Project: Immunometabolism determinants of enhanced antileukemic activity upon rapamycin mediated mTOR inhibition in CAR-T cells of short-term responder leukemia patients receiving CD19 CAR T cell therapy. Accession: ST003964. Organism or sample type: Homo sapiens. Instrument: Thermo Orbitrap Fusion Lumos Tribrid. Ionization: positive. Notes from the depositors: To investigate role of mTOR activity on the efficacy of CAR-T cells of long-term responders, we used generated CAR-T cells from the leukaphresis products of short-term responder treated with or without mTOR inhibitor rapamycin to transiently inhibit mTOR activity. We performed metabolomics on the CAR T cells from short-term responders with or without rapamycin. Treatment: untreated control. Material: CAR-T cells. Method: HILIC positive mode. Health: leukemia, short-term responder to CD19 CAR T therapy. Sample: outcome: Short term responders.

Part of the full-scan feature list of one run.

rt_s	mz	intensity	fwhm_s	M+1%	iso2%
871	125.107	5.7e5	29	-	-
871	168.123	2.1e5	100	-	-
871	186.995	2.1e5	123	-	-
871	198.989	1.9e5	88	-	-
873	106.086	4.6e5	4	-	-
873	124.087	2.7e5	8	-	-
874	97.991	4.1e5	10	-	-
874	102.128	4.5e5	5	-	-
874	309.992	1.2e5	65	-	-
875	74.096	9.8e5	7	-	-
876	124.024	5.3e5	29	-	-
876	106.086	5.1e5	5	-	-
876	98.975	3.3e5	24	-	-
876	158.996	1.8e5	90	-	-
877	102.128	4.5e5	3	-	-
877	178.123	1.9e5	150	-	-
877	180.979	1.1e6	108	-	-
877	125.107	6.2e5	6	-	-
877	183.102	1.1e5	55	-	-
879	97.991	4.2e5	7	-	-
879	256.965	1.7e5	65	-	-
879	118.123	4.6e5	28	-	-
879	327.008	2.0e5	111	-	-
879	259.961	1.2e5	47	-	-
880	335.947	1.9e5	65	-	-
881	74.096	1.0e6	11	-	-
881	102.128	4.8e5	3	-	-
881	124.087	2.7e5	5	-	-
882	179.035	9.9e5	43	-	-
882	104.992	6.0e5	15	-	-
882	217.105	4.6e5	89	-	-
882	106.086	4.6e5	4	9	-
882	139.018	2.6e5	26	-	-
882	329.005	2.2e5	96	-	-
882	315.964	1.7e5	83	-	-
882	162.009	1.7e5	44	-	-
882	158.972	1.1e5	42	-	-
882	173.079	3.2e5	72	-	-
883	154.005	2.7e5	120	-	-
883	196.126	1.3e5	50	-	-
883	95.086	1.2e5	73	-	-
883	125.107	6.4e5	5	-	-
883	218.034	1.9e5	74	-	-
884	130.159	3.6e5	57	-	-
884	185.021	1.8e5	109	-	-
885	262.982	5.2e5	70	9	-
885	149.060	1.6e5	88	-	-
885	151.097	8.6e5	110	-	-
885	97.991	4.2e5	3	-	-
886	199.039	3.5e5	106	-	-
886	218.934	3.3e5	123	-	-
886	106.086	4.8e5	5	-	-
886	338.967	3.0e5	50	-	-
887	98.975	3.3e5	15	-	-
888	280.954	1.6e5	126	-	-
888	305.967	1.3e5	70	-	-
889	124.087	2.4e5	3	-	-
889	288.254	3.0e5	45	-	-
889	199.999	2.3e5	45	-	-
889	240.144	1.6e5	98	-	-
890	112.978	2.1e5	114	-	-
890	89.060	1.6e5	94	-	-
890	102.128	4.8e5	8	-	-
891	223.118	1.7e5	72	-	-
892	130.159	4.2e5	9	-	-
893	182.032	4.9e5	114	-	-
893	139.018	2.4e5	11	-	-
893	297.991	6.2e5	65	-	-
893	97.991	4.2e5	7	-	-
893	268.999	2.0e5	53	-	-
893	143.995	1.7e5	11	-	-
893	338.342	1.5e5	14	-	-
894	195.123	1.2e6	137	-	-
894	74.096	1.0e6	10	-	-
894	104.992	6.5e5	8	-	-
894	102.128	4.7e5	5	-	-
894	124.087	2.8e5	5	-	-
895	228.196	2.4e5	66	18	-
895	222.006	1.7e5	34	-	-
895	311.186	1.4e5	49	-	-
897	83.060	1.0e6	30	-	-
897	355.070	1.1e5	32	-	-
898	171.149	2.9e5	240	-	-
899	125.107	6.9e5	15	-	-
899	106.086	4.4e5	2	-	-
899	118.123	4.1e5	4	-	-
899	97.991	4.0e5	4	-	-
901	127.086	3.2e5	2	-	-
901	111.079	2.2e5	9	-	-
901	135.079	1.1e5	12	-	-
901	74.060	5.0e5	2	-	-
901	196.119	4.2e5	11	-	-
901	136.062	2.4e5	9	-	-
902	102.055	4.9e5	2	-	-
902	97.076	4.3e5	3	-	-
902	75.055	2.7e5	3	-	-
902	110.071	2.4e5	4	-	-
902	123.055	1.8e5	91	-	-
902	103.087	1.2e6	4	-	-
902	130.134	4.5e5	3	-	-
